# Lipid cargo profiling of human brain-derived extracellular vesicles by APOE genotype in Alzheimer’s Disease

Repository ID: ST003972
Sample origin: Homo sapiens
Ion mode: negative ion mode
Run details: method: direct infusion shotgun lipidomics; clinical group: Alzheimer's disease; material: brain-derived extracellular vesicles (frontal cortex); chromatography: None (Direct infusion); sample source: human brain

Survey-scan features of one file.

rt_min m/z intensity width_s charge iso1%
0.03 918.545 7.4e4 7 - -
0.03 812.663 5.5e4 3 - -
0.04 775.937 7.9e4 3 - -
0.04 805.505 7.8e4 6 - -
0.04 838.597 7.2e4 5 - -
0.04 818.629 6.8e4 4 - -
0.04 725.940 6.4e4 4 - -
0.05 854.556 7.6e4 5 - -
0.05 592.950 7.3e4 8 - -
0.05 676.949 6.4e4 4 - -
0.06 899.512 7.9e4 5 - -
0.06 729.564 7.3e4 14 - -
0.06 841.538 7.0e4 13 - -
0.07 584.952 7.1e4 4 - -
0.07 918.601 6.9e4 4 - -
0.07 830.555 6.9e4 5 - -
0.08 630.562 7.4e4 6 - -
0.08 809.533 6.6e4 4 - -
0.10 759.942 7.5e4 4 - -
0.10 808.668 7.1e4 4 - -
0.11 825.667 6.9e4 3 - -
0.11 756.557 5.4e4 4 - -
0.12 620.358 7.9e4 15 - -
0.12 870.625 7.6e4 8 - -
0.12 896.567 7.4e4 4 - -
0.12 878.523 7.1e4 7 - -
0.12 868.501 6.9e4 4 - -
0.12 578.276 6.8e4 8 - -
0.13 778.540 8.1e4 24 - -
0.13 827.523 6.5e4 7 - -
0.13 758.502 6.3e4 3 - -
0.14 884.570 7.9e4 3 - -
0.14 842.935 7.9e4 11 - -
0.14 818.630 7.1e4 3 - -
0.14 698.472 7.0e4 10 - -
0.14 970.942 6.6e4 5 - -
0.14 667.945 6.6e4 5 - -
0.15 914.505 7.1e4 8 - -
0.15 752.502 7.0e4 7 - -
0.15 676.384 6.3e4 7 - -
